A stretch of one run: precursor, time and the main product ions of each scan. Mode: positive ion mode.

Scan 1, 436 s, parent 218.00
62.9569 24
76.9903 53
80.9846 33
83.0318 16
87.0046 43
87.9955 23
95.0010 26
98.8547 45
100.0878 29
107.1270 22
118.1186 26
127.1239 36
128.1593 33
132.8740 30
134.9537 37
136.1815 63
142.9566 12
154.9416 208
156.1176 30
156.8216 29
159.1262 34
162.0762 46
169.0343 30
171.0710 40
171.8522 105
173.0609 171
175.9715 169
176.9344 999
182.0957 57
183.0488 54
189.8731 21
196.9674 62
199.0501 83
199.9080 389
201.0208 521

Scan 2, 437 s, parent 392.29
136.0674 19
148.9756 999
149.9200 577
166.9603 254
167.9484 112
210.9802 17
249.2455 24
260.2560 44
260.7729 47
276.9764 153
278.9015 189
279.9868 245
296.2081 27
308.0612 13
329.3363 15
331.0569 13
335.8401 11
350.7227 29
357.0426 12
365.2220 25
374.2311 126
374.9306 50
383.1128 31

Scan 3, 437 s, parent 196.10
78.9422 36
80.9066 27
83.8882 49
86.0717 32
89.9149 41
91.0253 33
95.0250 69
95.9733 42
96.9464 30
97.9259 20
100.0851 31
119.1391 70
122.9814 31
125.0201 49
133.0936 254
135.0200 61
136.0635 62
137.1026 68
138.1626 36
149.0314 25
149.9294 247
151.1684 33
152.1237 73
153.1607 25
153.8994 312
154.8105 939
158.9191 25
159.9339 34
160.9733 999
164.0477 80
167.1549 35
173.8663 27
175.0370 89
178.1596 671
179.0251 440
187.1422 84

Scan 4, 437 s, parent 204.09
84.9349 28
86.1153 102
99.0017 47
108.0286 31
109.9985 27
114.0566 117
116.1111 54
121.0391 26
123.1644 19
126.0457 188
128.8692 28
130.1372 25
131.8896 73
132.9476 22
134.1744 52
135.8784 65
138.0337 22
140.0352 68
141.1409 17
146.1007 43
147.9412 32
155.9651 38
158.0143 596
159.0921 52
160.9952 160
162.0057 401
162.8035 122
164.0319 24
168.0098 83
169.0353 408
172.0927 52
172.9943 62
175.9601 231
176.8616 40
185.9642 999
186.9908 848

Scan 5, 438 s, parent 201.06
69.9351 31
78.9831 26
82.9331 122
87.9190 60
91.0000 20
95.0673 323
97.0080 79
100.1218 90
101.1071 34
104.9475 42
109.0301 136
111.9542 19
113.0515 90
114.0107 467
119.0367 55
121.1101 117
125.1307 32
129.0815 370
139.0399 36
140.9019 224
144.9354 61
148.9542 24
154.8509 812
155.9228 193
157.0402 18
158.8678 289
159.9411 933
165.1084 23
168.0833 10
172.9880 94
174.0376 25
177.1095 52
181.1516 54
182.8635 999
184.1088 25
192.2319 166

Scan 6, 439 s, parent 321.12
143.1166 79
148.8936 38
155.9645 449
159.0645 130
162.1667 23
181.1335 22
187.0486 33
191.2051 481
197.1937 59
201.1344 27
208.9738 187
213.1253 53
217.0923 59
237.1610 180
242.9539 70
246.9325 77
248.8333 20
251.1667 19
253.1369 144
257.2168 31
259.2762 49
259.8625 35
261.0847 999
267.1134 34
268.1937 36
275.1093 484
276.9919 109
278.9521 56
279.9780 224
284.2112 60
285.0035 611
299.3173 318
303.1627 743
304.1073 50
305.7057 26
306.7118 63

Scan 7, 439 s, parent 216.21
81.9403 19
82.9702 13
91.0297 20
121.8687 27
130.9586 16
134.1174 25
134.9190 59
146.0512 15
156.1530 30
160.1382 19
162.1132 29
171.0785 299
171.9323 136
173.8778 21
174.8456 927
180.8730 25
184.1006 46
184.7767 17
185.8461 63
187.0835 29
187.9233 84
194.9686 187
198.0139 309
199.0399 999

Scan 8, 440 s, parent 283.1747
88.8921 480
117.0401 18
123.1194 11
132.9832 999
133.9988 46
135.0284 11
151.0693 10
177.0138 833
195.1964 141
211.0564 15
221.0947 50
223.1094 17
237.0940 12
239.0400 145
247.1925 36
251.2326 12
262.1255 12
265.0825 201
266.0695 12

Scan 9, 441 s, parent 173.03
88.1066 16
88.9309 28
89.9220 20
126.0825 13
127.0377 25
131.1333 16
131.9131 999
137.1296 15
145.1004 15
150.0086 23
154.9794 160
155.9962 54

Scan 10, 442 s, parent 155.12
56.9299 15
69.8833 20
72.8986 669
81.0214 39
95.0656 92
97.0533 12
98.0437 25
108.9790 257
112.9583 108
113.9094 203
122.9500 15
127.0167 124
137.0392 999
138.0356 32
146.0406 55

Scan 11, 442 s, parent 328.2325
119.9436 208
164.8560 16
182.0460 120
283.1595 246
284.0733 999
311.0381 20
312.2070 13

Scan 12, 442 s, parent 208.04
95.0247 61
122.8610 29
132.8630 11
134.0213 73
134.8365 62
137.1581 80
149.0191 146
151.0365 11
151.9141 22
162.1956 15
162.8524 80
164.9124 48
165.9989 72
166.8675 999
176.0384 36
180.0405 28
181.1516 116
184.9430 218
187.0881 27
191.1605 71

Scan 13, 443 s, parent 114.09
67.9338 58
71.0471 96
78.8772 537
87.0818 81
95.9393 999
97.0386 353

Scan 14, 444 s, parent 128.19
58.0845 12
58.9048 26
72.0206 84
81.8980 28
82.9732 144
84.8707 28
86.0070 34
86.9505 17
97.9456 30
99.0405 30
99.9901 65
100.9661 120
109.9001 156
111.0188 999

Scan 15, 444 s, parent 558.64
187.1407 508
285.8314 211
294.1462 238
296.3098 313
353.9205 326
359.2639 209
371.4128 279
374.2502 535
378.9893 139
397.4804 227
409.0040 164
412.2397 226
421.1180 170
426.1619 396
452.2878 206
454.9489 301
457.3105 579
458.9980 202
468.0850 185
470.2302 354
475.4598 191
495.4938 258
504.3693 158
507.5634 188
511.1583 388
514.1260 595
522.8156 276
523.6972 180
526.0747 244
526.9137 150
528.1439 194
534.7560 705
540.2084 315
541.2531 863
543.2227 999
550.5104 669

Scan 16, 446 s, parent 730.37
254.0315 28
304.1166 30
314.1350 86
357.4189 33
370.8864 43
383.1882 90
400.9671 59
411.0842 25
427.3127 75
443.3160 26
468.1726 43
470.1484 30
478.0656 41
496.1920 51
506.2029 48
511.2713 47
513.2514 44
523.2384 34
524.3119 99
541.2719 484
546.1597 175
565.2676 48
567.3989 37
593.2048 32
610.0541 33
638.2559 317
639.9013 42
655.2023 253
664.7493 75
678.0323 81
695.5341 75
696.3971 349
700.3503 46
712.1955 355
713.2715 999
721.1594 46

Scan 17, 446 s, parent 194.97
88.9013 156
107.0788 28
119.9469 10
121.0016 16
133.0199 122
135.0118 231
136.0854 21
138.0851 99
149.0023 40
151.0195 18
152.0586 20
152.8916 88
153.8317 999
159.1368 41
163.0035 30
165.9969 77
167.1577 15
171.9073 27
174.1019 40
176.1422 16
177.1011 149
177.8704 21
186.0564 21

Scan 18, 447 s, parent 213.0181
68.8883 54
80.8939 25
87.9772 140
98.9589 12
103.0420 17
107.0557 34
113.0959 30
114.1204 11
119.1164 12
120.9138 67
124.9423 18
127.0431 16
129.1697 39
130.9125 108
137.1140 43
140.9778 28
149.0350 27
152.9108 39
155.9457 15
159.0593 39
163.1305 92
166.8123 999
168.0876 77
170.1540 235
171.1074 58
171.9368 385
177.1714 193
177.8035 14
181.1887 41
183.0152 55
184.9060 143
191.0134 27
194.1565 237
195.0582 611
196.2256 126

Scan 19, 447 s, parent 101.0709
73.0513 343
73.9138 129
83.0122 999
84.0833 33

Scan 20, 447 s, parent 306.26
231.8261 18
235.2610 10
241.2087 18
242.8160 20
250.1695 18
253.0568 59
260.0039 22
262.1245 20
264.1320 12
264.9852 97
271.0593 50
277.2112 12
278.1030 17
286.8647 12
288.1273 69
288.9702 999
294.0717 12
297.0492 28

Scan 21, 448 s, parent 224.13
78.9977 57
82.8711 18
93.0015 68
103.0360 16
120.9547 62
123.9954 93
137.1135 11
159.1315 11
161.0017 39
164.0962 155
164.9682 999
166.9501 11
176.9920 170
177.9861 411
179.1380 215
179.9437 79
181.1318 76
182.1210 22
182.9261 700
192.0818 36
194.0354 22
200.1732 38
206.2135 281
207.0985 204
208.2069 31
209.1056 65

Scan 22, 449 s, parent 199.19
66.9074 26
68.9615 54
76.8760 45
79.9865 29
81.0506 35
81.9277 24
82.9194 96
83.9829 48
92.9401 23
94.9312 84
96.0005 22
96.9368 152
97.8732 40
101.0489 70
103.0665 20
107.0295 60
108.9815 18
111.1121 85
114.8815 25
116.9468 22
121.0407 36
121.9426 43
124.9461 222
126.1300 18
128.1531 20
128.9347 134
138.8281 21
153.1676 22
156.1601 21
156.9536 73
157.9235 999
160.8945 53
163.0334 34
176.9317 39
178.9555 20
180.9446 189

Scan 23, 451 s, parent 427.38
150.9233 19
214.1954 21
216.8587 11
241.2016 11
268.9948 999
269.7024 21
286.8976 368
292.0809 18
298.8070 29
300.9578 81
305.0837 27
314.0266 16
334.1175 27
340.0273 89
347.1589 17
351.0041 43
352.7015 18
356.3800 12
363.0638 23
371.1765 44
372.9050 44
374.0366 40
378.1847 71
378.9630 11
380.9428 32
382.0275 11
386.3830 31
390.9060 88
395.0544 26
408.9929 46
418.0898 50
418.7454 128
419.7609 23

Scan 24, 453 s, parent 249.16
81.0390 31
95.0428 19
137.1196 37
141.1293 16
143.1649 47
145.9881 33
147.0058 126
161.0408 21
164.8075 42
167.1021 92
170.9647 12
176.1319 62
187.0001 39
189.1198 28
190.1491 46
190.8238 29
192.9169 149
203.2145 75
204.0165 63
204.9298 33
206.2019 73
206.9724 999
207.8383 68
213.1087 36
217.0915 55
222.2047 48
224.8161 97
231.0966 469
232.2657 101
232.9784 67

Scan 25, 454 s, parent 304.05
155.0723 105
156.9191 55
172.0000 18
175.1379 31
178.8318 62
189.1576 164
191.0090 80
192.0496 348
197.9789 176
200.1667 14
206.1300 130
207.1473 164
215.1952 225
225.1672 91
232.2459 124
240.2442 82
245.0821 78
246.0452 143
251.2231 355
258.0456 273
260.2500 18
261.1822 131
262.8698 999
268.1381 488
268.8630 46
280.8177 576
281.7486 89
285.1200 103
286.1450 654
286.8752 256
290.1476 82
295.2498 264

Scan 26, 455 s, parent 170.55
79.9695 10
88.9363 999
91.9905 24
109.0927 18
110.8958 26
123.9327 21
124.9603 17
126.0303 33
127.0896 13
128.0530 25
128.8354 56
129.8447 19
134.9552 13
139.8920 23
142.1328 23
143.0641 35
150.0863 94
152.0512 147
153.1152 111
154.9211 13

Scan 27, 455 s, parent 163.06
72.9597 48
88.9309 10
90.8705 71
99.0004 24
106.8851 68
115.0696 19
116.9602 545
119.0598 24
119.8439 88
120.8673 999
121.8836 114
126.9668 29
135.1301 27
138.8993 56
139.8448 28
142.0612 10
145.0627 52

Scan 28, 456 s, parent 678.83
225.8487 74
284.0561 137
310.3250 93
322.1963 99
341.1751 287
440.2833 999
460.0372 80
511.2517 89
513.2852 181
529.1230 69
552.6981 58
554.4691 115
563.1201 81
564.0111 90
571.6009 87
586.2781 121
603.1352 97
604.7101 235
611.7444 129
620.2024 83
620.7708 150
625.4908 155
626.1847 186
626.9265 62
632.3667 79
634.3096 112
635.1472 435
642.6166 94
643.4567 185
644.3892 77
646.2490 168
647.3998 277
659.9836 146
661.2557 161
668.8279 124
670.4328 139

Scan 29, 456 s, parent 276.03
127.1084 21
129.0483 18
140.0514 10
144.9622 10
166.2132 15
176.8828 18
184.9516 12
194.1316 53
194.9899 35
195.9873 50
197.2059 107
198.1671 54
199.1049 30
204.0205 47
222.7913 18
230.1397 37
231.1642 56
232.1581 40
233.9256 139
234.9405 999
236.2742 21
239.9557 17
241.0121 399
244.2905 21
248.0333 25
252.1978 17
253.0221 18
257.2160 128
258.1257 337
259.1228 222
260.0325 19
262.1379 53
263.0838 95
267.1910 119

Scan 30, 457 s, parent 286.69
132.1285 18
136.0002 75
137.0795 86
153.0349 20
162.9077 59
173.1796 60
200.8610 45
202.0309 43
203.1926 34
203.9807 105
205.1169 59
214.2076 48
217.0833 11
217.7845 40
219.9259 72
222.9966 84
226.0833 11
227.2224 177
233.1660 48
238.0083 53
240.0365 50
241.1009 322
242.1348 367
243.1252 24
245.0854 220
245.7897 290
246.3063 30
251.1256 222
254.0345 22
256.0537 21
258.7419 64
264.1110 35
267.9138 230
268.8858 999

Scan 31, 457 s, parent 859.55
521.9326 936
584.2975 632
623.0300 216
681.2642 273
695.6173 224
712.3964 323
752.8939 649
769.5393 999
814.5156 901
823.2378 246
841.1937 671
843.4738 479

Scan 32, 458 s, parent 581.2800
280.2926 64
313.1667 14
340.1102 38
350.0536 58
352.2816 72
379.0169 100
388.7672 108
410.2006 132
417.3681 76
437.8627 47
443.2511 166
459.7474 88
470.2526 96
476.2324 164
490.3148 176
492.8550 261
493.9907 91
499.6667 18
509.4080 119
509.9231 232
514.1407 203
515.7979 337
523.2018 425
529.9501 291
537.3334 18
539.8205 202
545.3348 137
559.2186 59
560.2537 110
563.1288 999
571.2864 124
572.4249 932

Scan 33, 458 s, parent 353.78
107.0317 83
108.9527 110
136.0352 95
175.0309 81
182.1195 120
190.9209 104
215.7786 41
219.2733 60
221.8015 67
223.2522 113
224.8895 56
237.2101 117
246.1068 74
246.8862 557
252.8405 149
259.1933 69
264.2768 130
265.1915 48
279.3238 90
284.8299 81
295.1860 119
307.2235 212
309.8254 180
314.2536 87
317.6888 172
318.8758 98
324.7853 84
330.9633 277
335.1474 999
336.0970 781
337.0866 189
341.2413 113
342.2236 160
343.9706 203
344.6959 100
345.3280 645

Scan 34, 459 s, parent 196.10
69.9692 17
80.9088 64
83.9449 30
88.9971 49
89.9182 44
92.9493 23
94.9505 46
95.9468 31
97.0001 21
97.9994 50
119.0123 17
132.1516 10
132.9945 62
134.1079 86
137.1301 60
138.8972 28
149.8967 310
151.1899 88
151.9260 29
153.0285 62
153.9348 63
154.8835 353
159.8248 16
160.9555 932
162.8998 14
164.0975 36
168.1380 160
169.1550 14
177.1847 49
178.1034 462
179.0398 999
180.9550 11

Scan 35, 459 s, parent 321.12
129.1710 106
142.9932 253
148.8913 284
155.1058 150
156.1794 389
163.0359 19
171.0628 406
190.9720 27
210.9471 19
219.2244 167
227.0608 99
230.9487 24
237.0485 32
255.2899 36
260.9061 999
267.9810 46
272.7500 13
274.9745 277
276.9167 15
279.9479 44
284.2012 18
285.0150 334
285.7492 65
289.9627 203
292.8965 60
302.7622 402
303.3264 216
303.8609 30
305.2846 23
312.0641 248
312.7185 67

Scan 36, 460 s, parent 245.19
85.9447 999
131.9921 141
187.1203 32
199.0613 196
199.8723 17
203.1542 10
227.1495 168

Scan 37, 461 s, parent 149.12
59.0144 81
72.9977 999
78.9576 47
90.9706 218
93.0523 104
100.0427 17
104.0930 104
106.0378 29
107.0384 57
108.0833 10
116.9321 417
119.0726 61
120.9977 489
131.0356 512
131.8813 227

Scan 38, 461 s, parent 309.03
103.0283 22
137.1690 11
162.9949 15
175.1122 14
183.0284 14
197.0127 15
211.0431 13
230.0547 18
232.9877 28
248.1480 16
250.9492 15
262.9570 999
264.1870 23
266.9631 23
267.9291 431
270.8090 39
272.2733 40
273.1440 49
274.0810 28
277.1667 11
278.2291 18
280.9281 10
281.8685 20
282.8705 60
288.0676 43
289.8066 24
290.3413 79
291.0786 309
292.0345 14
299.7798 12

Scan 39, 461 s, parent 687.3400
219.1144 196
315.0788 384
316.1678 213
360.1395 245
387.0935 264
451.4489 229
454.2372 196
459.1696 227
467.3191 484
494.3842 321
501.3128 407
509.0372 196
523.3489 363
530.2762 996
539.7653 511
551.3956 216
555.2449 251
558.1600 237
571.2499 282
573.6472 271
602.9660 784
607.2817 495
620.6661 347
621.3447 373
625.8750 197
626.6794 346
632.1631 233
646.8936 911
648.3414 292
655.9954 454
662.0217 367
664.5950 396
669.1641 382
669.7787 999
678.3033 281
678.9626 828

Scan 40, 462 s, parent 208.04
69.9528 32
95.0348 18
108.9849 38
109.9944 47
117.0385 53
119.9546 13
125.0522 78
131.0369 57
136.8811 23
144.9475 23
146.0027 33
146.8659 41
149.0237 142
149.8720 23
152.0394 88
160.9510 22
161.9893 64
163.1184 132
165.1256 76
165.9795 67
166.9361 999
178.0474 22
180.0752 34
181.0784 55
184.9498 255
187.0506 66
190.0873 410
191.0000 227
193.1180 61
198.9516 109

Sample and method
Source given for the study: sea water
Mass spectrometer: TSQ Vantage (Thermo Scientific)
Method: reverse phase LC, TSQ Vantage SRM, ESI
Material: surface seawater
Setting: coastal bay, surface water
Title: MetaboLights MTBLS293 - GNPS Metabolites from surface seawater collected in Narragansett Bay
Tags: sea water
MassIVE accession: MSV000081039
